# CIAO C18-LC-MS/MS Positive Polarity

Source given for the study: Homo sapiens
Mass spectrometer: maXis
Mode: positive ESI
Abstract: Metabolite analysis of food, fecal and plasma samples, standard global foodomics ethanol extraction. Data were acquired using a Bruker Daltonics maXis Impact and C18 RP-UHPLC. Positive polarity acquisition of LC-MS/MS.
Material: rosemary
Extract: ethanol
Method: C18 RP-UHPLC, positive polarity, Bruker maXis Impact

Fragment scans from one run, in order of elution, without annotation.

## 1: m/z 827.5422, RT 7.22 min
strong (>30%): 355.1891 356.1927 495.3456
medium (5-30%): 123.0441 209.0806 309.1848 353.1682 493.3274 496.3498 497.3609

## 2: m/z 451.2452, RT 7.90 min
strong (>30%): 307.1678 308.1702 451.2468
medium (5-30%): 109.1023 121.1044 123.0441 191.1074 209.0758 217.1250 353.1774

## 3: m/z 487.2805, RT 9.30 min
strong (>30%): 307.1691 353.1731
medium (5-30%): 121.0618 123.0415 137.0568 181.0850 197.0786 209.0795 354.1751 371.1833

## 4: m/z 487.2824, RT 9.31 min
strong (>30%): 307.1680 353.1727
medium (5-30%): 123.0429 123.0809 197.0776 209.0800 308.1707 354.1774 355.1810 371.1805

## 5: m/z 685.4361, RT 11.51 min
strong (>30%): 685.4349
weak (<5%): 123.0429 137.0580 193.0860 195.1019 209.0784 237.1090 323.1461 381.1918 385.1862

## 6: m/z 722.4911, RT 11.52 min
strong (>30%): 495.2676 496.2708 551.3282 552.3312 607.3911 608.3934 663.4518 685.4346
medium (5-30%): 439.2027 664.4562

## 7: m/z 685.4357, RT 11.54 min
strong (>30%): 685.4357
weak (<5%): 123.0412 137.0583 197.0799 237.1102 311.1457 323.1458 341.1558 381.1884 385.1815

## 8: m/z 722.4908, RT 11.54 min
strong (>30%): 495.2665 551.3287 552.3326 607.3919 608.3946 663.4536 664.4569 685.4354
medium (5-30%): 439.2056 496.2690

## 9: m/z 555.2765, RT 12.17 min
strong (>30%): 123.0429 137.0577 181.0833 193.0851 195.1000 237.1111 295.1140 295.1524 311.1470 553.2897

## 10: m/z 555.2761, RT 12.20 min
strong (>30%): 123.0423 137.0578 181.0847 195.0998 197.0791 209.0787 237.1112 251.1279 295.1529 311.1459

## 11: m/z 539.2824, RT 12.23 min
strong (>30%): 123.0427 181.0859 209.0797 237.1099 251.1277 282.2798 283.2838 295.1167 295.1520 537.2527

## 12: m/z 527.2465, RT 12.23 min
strong (>30%): 123.0427 137.0579 181.0844 193.0817 209.0802 223.0941 237.1108 251.1225 267.1223
medium (5-30%): 195.0996

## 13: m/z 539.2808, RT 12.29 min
strong (>30%): 123.0424 137.0567 181.0843 193.0840 209.0809 237.1104 251.1263 279.1206 282.2801 295.1528

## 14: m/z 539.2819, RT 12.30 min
strong (>30%): 123.0430 181.0851 193.0832 195.1006 237.1110 251.1264 282.2812 295.1165 295.1536 537.2623

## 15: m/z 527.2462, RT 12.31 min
strong (>30%): 123.0426 137.0583 179.0721 181.0846 195.1001 197.0790 209.0806 237.1104 267.1191 295.1506

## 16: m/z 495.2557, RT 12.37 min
strong (>30%): 123.0426 137.0571 193.0850 197.0793 209.0788 237.1111 251.1237 253.1066 493.2307 495.2589

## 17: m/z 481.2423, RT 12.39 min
strong (>30%): 123.0422 177.0906 181.0842 195.0975 223.0946 235.1315 237.1106 277.1433 295.1524 479.2741

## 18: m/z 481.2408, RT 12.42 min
strong (>30%): 123.0417 179.0683 181.0844 195.0991 209.0780 235.1328 237.1094 253.1055 295.1525 479.2622

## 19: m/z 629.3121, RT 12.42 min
strong (>30%): 123.0427 137.0578 181.0828 197.0786 209.0801 237.1102 255.1201 323.1472 325.1646 329.1578

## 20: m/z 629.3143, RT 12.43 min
strong (>30%): 123.0424 137.0585 195.1011 197.0796 209.0784 237.1114 295.1512 311.1479 323.1499 329.1578

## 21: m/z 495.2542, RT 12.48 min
strong (>30%): 123.0424 137.0577 177.0912 179.0675 181.0847 193.0837 209.0785 235.1315 237.1112 493.2357

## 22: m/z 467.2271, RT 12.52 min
strong (>30%): 123.0422 181.0854 195.1005 209.0786 223.0940 235.1315 237.1109 265.1038 293.1362 465.2350

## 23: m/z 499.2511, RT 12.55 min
strong (>30%): 123.0422 137.0578 181.0839 193.0843 197.0792 209.0787 223.0938 237.1104 267.1224 295.1529

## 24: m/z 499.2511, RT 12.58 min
strong (>30%): 123.0426 137.0578 179.0687 181.0853 197.0791 209.0808 237.1115
medium (5-30%): 195.0998 235.1320 267.1205

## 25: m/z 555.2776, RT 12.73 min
strong (>30%): 123.0424 181.0854 193.0841 197.0801 209.0809 237.1111 251.1269 295.1170 295.1523 311.1472

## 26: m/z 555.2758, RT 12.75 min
strong (>30%): 123.0420 137.0587 179.0688 181.0844 193.0836 195.1003 209.0782 237.1101 251.1255 311.1475

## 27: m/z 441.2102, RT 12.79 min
strong (>30%): 123.0422 137.0585 181.0828 193.0848 197.0779 209.0809 235.1321 237.1108 251.1255
medium (5-30%): 195.1014

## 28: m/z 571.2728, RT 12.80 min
strong (>30%): 123.0423 137.0583 181.0853 193.0842 197.0794 209.0802 223.0966 237.1108 253.1046 255.1208

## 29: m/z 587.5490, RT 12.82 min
strong (>30%): 587.5488
medium (5-30%): 123.0424 137.0586 197.0794 209.0784
weak (<5%): 181.0849 195.1000 211.0967 237.1111 329.1581

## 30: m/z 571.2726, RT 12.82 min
strong (>30%): 123.0429 137.0590 181.0836 193.0840 197.0794 209.0799 237.1105 267.1226 295.1513 329.1581

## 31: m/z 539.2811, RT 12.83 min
strong (>30%): 123.0424 137.0577 179.0683 181.0844 193.0843 209.0786 237.1103 251.1257 295.1175 295.1536

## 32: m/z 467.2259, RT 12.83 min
strong (>30%): 123.0424 181.0856 193.0840 209.0778 223.0957 237.1115 267.1208 277.1415 465.2369 465.2821

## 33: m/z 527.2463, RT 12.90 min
strong (>30%): 123.0424 137.0582 179.0694 181.0841 195.1002 197.0792 209.0804 223.0955 237.1117 267.1219

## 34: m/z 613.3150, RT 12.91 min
strong (>30%): 123.0431 137.0583 195.1005 197.0795 209.0789 237.1110 295.1513 311.1482 323.1472 329.1566

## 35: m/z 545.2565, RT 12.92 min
strong (>30%): 123.0419 137.0580 179.0701 181.0842 195.0986 197.0784 209.0794 237.1119 267.1199 543.4333

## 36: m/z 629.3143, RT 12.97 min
strong (>30%): 123.0424 137.0586 181.0849 197.0786 209.0797 237.1106 311.1487 323.1502 325.1632 329.1579

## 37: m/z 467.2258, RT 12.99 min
strong (>30%): 123.0430 163.0748 193.0847 209.0796 223.0942 235.1316 237.1109 251.1259 465.2364 467.2228

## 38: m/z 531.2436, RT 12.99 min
strong (>30%): 123.0422 137.0586 179.0683 197.0784 209.0791 211.0950 237.1112 255.1214
medium (5-30%): 195.1001 267.1198
